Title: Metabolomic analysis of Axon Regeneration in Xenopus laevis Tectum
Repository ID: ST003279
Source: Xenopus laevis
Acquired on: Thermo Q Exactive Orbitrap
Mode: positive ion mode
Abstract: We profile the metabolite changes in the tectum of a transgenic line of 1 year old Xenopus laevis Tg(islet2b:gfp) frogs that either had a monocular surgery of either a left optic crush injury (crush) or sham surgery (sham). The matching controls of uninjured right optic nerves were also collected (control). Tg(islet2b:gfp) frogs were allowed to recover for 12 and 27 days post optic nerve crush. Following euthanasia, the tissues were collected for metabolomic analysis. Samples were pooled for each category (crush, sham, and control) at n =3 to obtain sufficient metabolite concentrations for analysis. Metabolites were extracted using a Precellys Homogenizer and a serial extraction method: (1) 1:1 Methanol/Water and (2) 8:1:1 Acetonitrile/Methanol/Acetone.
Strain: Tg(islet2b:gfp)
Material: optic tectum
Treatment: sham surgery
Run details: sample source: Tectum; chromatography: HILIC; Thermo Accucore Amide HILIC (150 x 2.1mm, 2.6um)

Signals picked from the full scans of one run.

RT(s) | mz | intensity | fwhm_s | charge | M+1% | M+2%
815 | 74.097 | 4.5e6 | 7 | 1 | 5 | -
815 | 284.330 | 3.0e6 | 6 | 1 | 21 | 2
818 | 104.107 | 1.6e6 | 5 | - | - | -
824 | 284.330 | 2.8e6 | 4 | 1 | 19 | 2
829 | 104.107 | 2.4e6 | 5 | 1 | 0 | -
833 | 86.097 | 1.2e6 | 7 | - | - | -
834 | 284.330 | 2.9e6 | 4 | 1 | 20 | 2
835 | 104.107 | 2.5e6 | 5 | - | - | -
841 | 104.107 | 2.5e7 | 4 | 1 | 0 | -
841 | 284.330 | 8.0e6 | 4 | 1 | 20 | 2
841 | 74.097 | 7.1e6 | 4 | 1 | 4 | -
841 | 86.097 | 6.7e6 | 4 | 1 | 5 | -
841 | 102.092 | 3.3e6 | 4 | 1 | 5 | -
841 | 105.042 | 1.9e6 | 4 | 1 | 4 | -
841 | 167.154 | 1.6e6 | 4 | 1 | 11 | 5
841 | 88.112 | 1.5e6 | 4 | 1 | 6 | -
841 | 83.061 | 1.4e6 | 3 | 1 | 4 | -
841 | 105.110 | 1.3e6 | 4 | 1 | 3 | -
841 | 332.330 | 1.3e6 | 4 | 1 | 24 | 3
841 | 298.310 | 1.1e6 | 4 | 1 | 20 | 2
846 | 104.107 | 6.8e6 | 5 | 1 | 0 | -
848 | 104.107 | 1.4e7 | 4 | 1 | 0 | -
848 | 74.097 | 3.8e6 | 4 | 1 | 5 | -
848 | 102.092 | 2.0e6 | 4 | 1 | 5 | 2
852 | 284.330 | 1.0e7 | 4 | 1 | 20 | 2
852 | 104.107 | 7.5e6 | 4 | 1 | 6 | -
852 | 167.154 | 2.7e6 | 4 | 1 | 10 | 5
852 | 332.330 | 1.7e6 | 4 | 1 | 23 | -
852 | 298.310 | 1.6e6 | 4 | 1 | 19 | 2
852 | 146.117 | 1.6e6 | 4 | 1 | 7 | 3
852 | 74.097 | 1.5e6 | 4 | - | - | -
852 | 113.107 | 1.5e6 | 4 | 1 | 7 | -
852 | 279.093 | 1.2e6 | 4 | 1 | 19 | -
852 | 304.299 | 1.2e6 | 4 | 1 | 23 | 2
852 | 86.097 | 1.1e6 | 4 | - | - | -
852 | 282.315 | 1.0e6 | 4 | 1 | 20 | 8
856 | 86.097 | 2.3e6 | 4 | 1 | 5 | -
856 | 74.097 | 2.1e6 | 4 | 1 | 7 | -
856 | 167.154 | 1.2e6 | 4 | 1 | 11 | 4
856 | 102.092 | 1.2e6 | 4 | 1 | 6 | -
857 | 104.107 | 1.1e7 | 5 | 1 | 0 | -
857 | 284.330 | 6.8e6 | 4 | 1 | 20 | 2
857 | 74.097 | 3.3e6 | 5 | 1 | 4 | -
857 | 105.042 | 1.4e6 | 4 | 1 | 3 | -
857 | 332.330 | 1.2e6 | 4 | 1 | 22 | 4
857 | 83.061 | 1.1e6 | 4 | 1 | 4 | -
868 | 167.154 | 6.3e6 | 4 | 1 | 10 | -
872 | 104.107 | 4.9e6 | 4 | - | - | -
872 | 284.330 | 3.5e6 | 9 | 1 | 20 | 2
872 | 113.107 | 2.2e6 | 3 | - | - | -
872 | 86.097 | 1.2e6 | 4 | - | - | -
873 | 74.097 | 6.7e6 | 7 | - | - | -
873 | 113.107 | 3.4e6 | 8 | - | - | -
874 | 74.097 | 2.5e6 | 5 | - | - | -
875 | 104.107 | 4.0e6 | 6 | - | - | -
876 | 111.092 | 1.2e6 | 8 | - | - | -
880 | 74.097 | 7.3e6 | 3 | 1 | 0 | -
880 | 104.107 | 5.7e6 | 4 | - | - | -
880 | 86.097 | 1.7e6 | 4 | - | - | -
880 | 111.092 | 1.3e6 | 4 | - | - | -
885 | 104.107 | 4.0e7 | 4 | 1 | 5 | -
885 | 74.097 | 2.7e7 | 4 | - | - | -
885 | 113.107 | 2.1e7 | 3 | 1 | 0 | -
885 | 284.331 | 1.5e7 | 4 | 1 | 21 | 2
885 | 279.093 | 6.9e6 | 4 | 1 | 18 | 2
885 | 111.092 | 5.3e6 | 4 | - | - | -
885 | 167.154 | 4.5e6 | 4 | 1 | 11 | 4
885 | 144.982 | 4.2e6 | 4 | 1 | 4 | 45
885 | 83.061 | 3.1e6 | 4 | - | - | -
885 | 352.182 | 3.0e6 | 4 | 1 | 25 | -
885 | 324.150 | 2.9e6 | 4 | 1 | 22 | 3
885 | 332.330 | 2.7e6 | 4 | 1 | 25 | 3
885 | 125.107 | 2.7e6 | 4 | 1 | 7 | -
885 | 146.117 | 2.7e6 | 4 | 1 | 8 | -
885 | 88.113 | 2.6e6 | 4 | 1 | 6 | -
885 | 298.310 | 2.2e6 | 4 | 1 | 17 | -
885 | 118.123 | 2.0e6 | 4 | 1 | 6 | -
885 | 304.299 | 1.8e6 | 4 | 1 | 22 | -
885 | 100.112 | 1.6e6 | 4 | 1 | 6 | -
885 | 203.175 | 1.5e6 | 4 | 1 | 11 | -
885 | 97.076 | 1.5e6 | 4 | - | - | -
885 | 282.315 | 1.5e6 | 4 | 1 | 20 | 6
885 | 105.043 | 1.4e6 | 4 | 1 | 4 | -
885 | 114.111 | 1.4e6 | 4 | - | - | -
885 | 130.159 | 1.4e6 | 4 | - | - | -
885 | 256.299 | 1.3e6 | 4 | 1 | 15 | -
885 | 132.102 | 1.3e6 | 4 | 1 | 5 | 7
885 | 193.133 | 1.1e6 | 4 | 1 | 12 | -
885 | 139.123 | 1.1e6 | 4 | 1 | 10 | -
888 | 104.107 | 1.4e7 | 6 | 1 | 1 | -
888 | 83.061 | 1.9e6 | 9 | - | - | -
891 | 113.107 | 1.5e7 | 7 | - | - | -
891 | 284.330 | 1.1e7 | 6 | 1 | 20 | 2
891 | 111.092 | 3.2e6 | 7 | - | - | -
891 | 146.117 | 1.9e6 | 4 | 1 | 7 | -
891 | 146.980 | 1.6e6 | 4 | 1 | 5 | -
891 | 298.310 | 1.6e6 | 6 | 1 | 17 | -
891 | 304.299 | 1.2e6 | 6 | 1 | 23 | -
891 | 282.315 | 1.0e6 | 6 | 1 | 21 | 8
892 | 74.097 | 1.3e7 | 7 | - | - | -
